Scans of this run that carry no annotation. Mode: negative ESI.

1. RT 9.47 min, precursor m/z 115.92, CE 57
72.05 11
73.03 16
98.02 25
99.01 4
99.93 100
115.92 19
116.03 4
116.04 12
116.07 5

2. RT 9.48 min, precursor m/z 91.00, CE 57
53.44 87
91.03 100

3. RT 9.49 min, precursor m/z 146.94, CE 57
61.99 100

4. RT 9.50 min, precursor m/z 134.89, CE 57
65.21 2
99.93 20
134.74 2
134.87 31
134.89 100

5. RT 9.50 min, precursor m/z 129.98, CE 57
50.82 5
61.99 100
62.22 6
76.41 5
86.06 11
88.04 9
99.93 48
112.04 7
115.92 19
116.93 11
122.40 6
130.04 5
130.09 55

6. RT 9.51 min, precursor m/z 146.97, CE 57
61.99 100

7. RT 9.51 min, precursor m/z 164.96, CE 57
75.66 3
75.80 3
78.96 85
96.97 100
137.84 3

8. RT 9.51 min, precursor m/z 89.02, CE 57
75.92 12
83.98 15
89.02 100

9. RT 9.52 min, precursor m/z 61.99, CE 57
61.99 100

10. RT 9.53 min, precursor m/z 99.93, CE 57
50.47 1
65.86 1
83.71 1
99.93 100

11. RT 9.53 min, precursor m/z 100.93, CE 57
63.00 10
100.93 100
100.93 24

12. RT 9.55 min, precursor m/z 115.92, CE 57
72.05 9
73.03 9
98.02 15
99.93 100
115.92 16
116.04 9
116.07 4

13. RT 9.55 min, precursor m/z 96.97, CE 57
78.96 100
96.96 12
96.97 14

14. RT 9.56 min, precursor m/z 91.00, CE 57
50.02 100

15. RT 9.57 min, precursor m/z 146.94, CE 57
61.99 100

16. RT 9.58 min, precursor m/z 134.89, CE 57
86.35 2
99.93 20
134.87 41
134.89 100

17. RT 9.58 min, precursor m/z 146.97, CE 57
61.99 100

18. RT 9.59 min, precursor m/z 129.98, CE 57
61.99 100
67.92 9
83.63 7
86.06 23
88.04 14
93.50 7
99.93 78
112.04 8
115.92 25
116.93 11
130.05 9
130.09 76

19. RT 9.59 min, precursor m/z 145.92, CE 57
61.99 100
116.92 7

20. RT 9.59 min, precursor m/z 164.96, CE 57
77.06 3
78.96 97
96.97 100
147.05 6
147.14 4
160.92 4

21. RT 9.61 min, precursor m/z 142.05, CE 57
56.17 32
86.45 30
113.93 29
142.05 100

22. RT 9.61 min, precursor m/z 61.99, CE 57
61.99 100

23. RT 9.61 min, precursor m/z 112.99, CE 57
69.00 100

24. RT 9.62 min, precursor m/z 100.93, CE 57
99.90 1
99.93 100
100.93 4
100.93 1

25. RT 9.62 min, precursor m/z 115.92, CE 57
72.05 16
73.03 15
98.02 23
99.93 100
115.92 18
116.03 4
116.04 10
116.07 7

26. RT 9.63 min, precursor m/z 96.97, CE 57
78.96 100
96.96 16
96.97 14

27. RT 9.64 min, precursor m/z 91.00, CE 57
53.51 79
54.15 78
56.09 96
84.47 95
91.03 100

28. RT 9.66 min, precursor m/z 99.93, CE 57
58.34 1
84.62 1
99.93 100

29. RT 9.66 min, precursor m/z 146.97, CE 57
61.99 100
90.93 5

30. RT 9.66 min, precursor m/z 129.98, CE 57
57.86 6
61.99 68
75.73 7
86.06 15
88.04 9
92.03 6
99.93 100
115.92 34
116.93 17
130.09 65

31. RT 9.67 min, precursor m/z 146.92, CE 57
61.99 100
90.93 5

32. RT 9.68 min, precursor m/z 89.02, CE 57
57.08 9
69.96 9
71.17 10
74.30 11
81.18 9
89.02 100

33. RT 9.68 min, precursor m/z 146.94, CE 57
61.99 100
90.93 5
102.95 3

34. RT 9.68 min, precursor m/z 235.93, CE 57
51.27 35
68.35 32
84.97 39
87.93 74
102.95 39
103.92 100
123.95 52
141.89 37
189.85 44

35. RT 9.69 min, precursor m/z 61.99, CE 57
61.99 100

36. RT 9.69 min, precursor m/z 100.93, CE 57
99.93 100
100.93 5
100.93 1

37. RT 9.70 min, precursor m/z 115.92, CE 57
72.05 14
73.03 19
88.04 4
88.91 3
89.01 6
98.03 30
99.01 5
99.93 100
115.92 22
116.03 4
116.04 12
116.07 6

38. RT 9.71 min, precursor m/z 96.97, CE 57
78.96 100
96.96 20
96.97 12

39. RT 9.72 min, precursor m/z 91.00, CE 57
51.99 86
55.13 100

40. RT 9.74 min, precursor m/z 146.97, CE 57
61.99 100
90.93 4

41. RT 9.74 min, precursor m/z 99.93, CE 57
51.36 1
54.84 1
55.33 1
55.96 1
81.05 1
99.90 1
99.93 100

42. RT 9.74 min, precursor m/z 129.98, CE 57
50.84 5
57.65 7
61.99 96
62.64 7
62.98 6
84.16 6
86.06 16
88.04 11
99.93 100
112.04 7
115.92 36
116.93 23
130.05 9
130.09 68

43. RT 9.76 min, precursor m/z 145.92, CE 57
61.99 100
90.93 4
116.92 14
123.95 4

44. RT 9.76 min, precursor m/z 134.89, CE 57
54.53 3
91.17 3
93.02 3
98.91 3
99.93 28
102.99 3
109.63 3
134.87 50
134.89 100

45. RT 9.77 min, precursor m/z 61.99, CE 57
61.99 100

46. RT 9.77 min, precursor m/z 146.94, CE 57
61.99 100

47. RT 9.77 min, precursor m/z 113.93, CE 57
73.06 36
97.93 100
113.93 42
114.06 44

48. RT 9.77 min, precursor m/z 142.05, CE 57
80.11 50
84.07 44
113.93 100
114.06 47
129.96 45
140.21 45
142.04 64
142.05 82

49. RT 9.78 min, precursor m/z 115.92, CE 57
72.05 14
73.03 14
89.01 4
98.02 22
99.93 100
115.92 27
116.03 4
116.04 10
116.07 4

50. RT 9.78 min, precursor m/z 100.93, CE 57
99.93 100
100.93 5
100.93 1
100.95 1
100.96 1

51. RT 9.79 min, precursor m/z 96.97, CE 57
78.96 100
79.96 4
96.96 29
96.97 13

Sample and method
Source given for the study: Eggerthella lenta
Mass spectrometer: Thermo Q Exactive HF hybrid Orbitrap
Sample: chromatography: HILIC; ACQUITY UPLC BEH Amide (150 x 2.1mm,1.7um); material: Bacterial culture supernatant
Dataset: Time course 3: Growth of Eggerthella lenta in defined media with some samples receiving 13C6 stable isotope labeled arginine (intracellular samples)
